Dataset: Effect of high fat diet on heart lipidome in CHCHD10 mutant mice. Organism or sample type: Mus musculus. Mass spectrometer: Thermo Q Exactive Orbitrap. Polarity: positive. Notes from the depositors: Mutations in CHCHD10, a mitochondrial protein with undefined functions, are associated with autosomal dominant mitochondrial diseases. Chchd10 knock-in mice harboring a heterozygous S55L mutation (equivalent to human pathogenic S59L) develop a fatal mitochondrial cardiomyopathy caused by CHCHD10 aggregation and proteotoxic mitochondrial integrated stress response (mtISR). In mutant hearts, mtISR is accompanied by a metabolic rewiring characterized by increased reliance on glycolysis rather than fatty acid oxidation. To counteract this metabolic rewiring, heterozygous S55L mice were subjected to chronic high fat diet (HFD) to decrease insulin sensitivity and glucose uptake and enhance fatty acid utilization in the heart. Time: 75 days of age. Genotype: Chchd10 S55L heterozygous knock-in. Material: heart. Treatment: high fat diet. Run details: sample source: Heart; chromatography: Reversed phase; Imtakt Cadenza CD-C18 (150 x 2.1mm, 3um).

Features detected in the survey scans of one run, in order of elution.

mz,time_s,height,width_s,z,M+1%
754.5706,1297,7.2e5,8,1,37
584.5765,1297,5.4e5,7,1,45
841.7148,1298,4.1e6,12,1,50
658.5529,1298,1.8e6,9,1,51
863.6966,1298,6.6e5,11,1,38
719.5586,1298,4.6e5,6,1,39
840.6439,1298,4.4e5,14,1,66
861.6753,1298,3.9e5,20,1,71
916.6761,1298,3.3e5,9,1,90
656.5696,1298,3.0e5,7,-,-
713.6114,1298,2.6e5,6,-,-
905.7614,1298,2.4e5,31,-,-
693.5421,1299,4.0e6,9,1,44
804.7031,1299,1.4e6,11,1,28
664.6327,1299,1.3e6,9,1,45
678.6505,1299,7.6e5,13,1,34
671.5548,1299,6.3e5,12,1,47
866.6611,1299,5.0e5,19,1,72
774.6347,1299,4.5e5,11,1,64
830.7068,1300,1.3e6,9,1,60
709.5156,1300,1.2e6,9,1,41
874.6529,1300,9.5e5,12,1,56
780.6687,1300,8.8e5,9,1,59
1026.7734,1300,5.5e5,12,1,79
793.6121,1300,3.5e5,12,1,79
825.6799,1300,2.9e5,8,-,-
735.5723,1300,2.4e5,15,-,-
798.6811,1301,2.9e6,9,1,60
768.6272,1301,5.4e5,9,1,71
783.6078,1301,4.3e5,11,-,-
931.7774,1301,2.9e5,14,-,-
853.6540,1303,5.5e6,9,1,55
905.6686,1303,1.0e6,12,1,50
842.6601,1303,6.4e5,8,1,44
779.6592,1303,4.1e5,26,-,-
914.6160,1303,3.7e5,11,-,-
938.6330,1303,3.1e5,13,-,-
935.6567,1303,2.6e5,13,-,-
596.5620,1303,2.6e5,14,-,-
835.1745,1303,2.5e5,8,-,-
922.6589,1304,2.2e6,14,1,58
760.6201,1304,2.1e6,9,1,41
838.1822,1304,1.5e6,9,1,29
1024.7642,1304,7.1e5,8,1,62
878.6984,1304,2.8e5,8,-,-
842.1545,1304,2.6e5,6,-,-
784.6203,1305,8.0e5,20,-,-
782.6029,1305,6.5e5,13,-,-
895.6402,1305,4.6e5,12,1,78
363.2888,1305,3.4e5,7,-,-
837.6160,1305,3.0e5,12,-,-
1024.6146,1305,2.6e5,13,-,-
870.6936,1306,6.1e6,9,1,57
670.5764,1306,2.3e6,10,1,44
740.6406,1306,1.6e6,11,1,47
385.2733,1306,1.1e6,10,1,29
892.6751,1306,6.3e5,8,1,47
600.5558,1306,6.1e5,8,1,43
666.5658,1306,3.9e5,8,-,-
745.5956,1306,3.7e5,8,1,54
1007.6371,1306,2.8e5,12,-,-
760.6568,1306,2.7e5,12,1,67
691.5048,1306,2.7e5,10,-,-
591.5340,1307,8.8e5,10,1,47
675.5323,1307,7.8e5,10,1,46
668.5310,1307,3.9e5,15,-,-
676.5857,1307,3.7e5,8,-,-
617.5497,1307,3.3e5,8,1,54
353.3047,1307,3.0e5,10,-,-
467.3729,1307,2.9e5,11,-,-
718.5980,1307,2.6e5,8,-,-
626.5716,1308,3.7e6,10,1,41
652.5872,1308,2.9e6,16,1,46
631.5271,1308,2.4e6,8,-,-
766.6552,1308,2.3e6,12,1,56
657.5426,1308,1.5e6,14,-,-
646.5769,1308,1.3e6,14,1,33
651.5319,1308,8.1e5,15,1,39
771.6109,1308,6.2e5,10,1,62
647.5012,1308,5.8e5,10,1,28
605.5127,1308,4.7e5,10,1,46
327.2890,1308,4.0e5,8,-,-
850.6736,1308,3.7e5,8,1,49
673.5170,1308,3.6e5,11,1,45
692.5823,1308,3.6e5,8,1,52
633.5324,1308,3.3e5,10,-,-
565.5192,1308,3.1e5,12,-,-
493.3886,1308,3.0e5,12,-,-
592.4997,1308,2.6e5,12,-,-
666.6390,1310,4.2e6,8,1,46
792.6708,1310,1.7e6,11,1,57
688.6210,1310,1.5e6,8,1,43
389.3047,1310,9.0e5,14,1,24
797.6259,1310,4.8e5,11,1,54
580.6390,1311,1.9e6,10,1,39
618.5790,1311,5.6e5,7,1,36
810.6820,1311,3.0e5,12,1,64
596.5977,1312,2.6e6,8,1,41
802.6322,1312,9.1e5,10,1,49
784.6654,1312,5.6e5,16,1,52
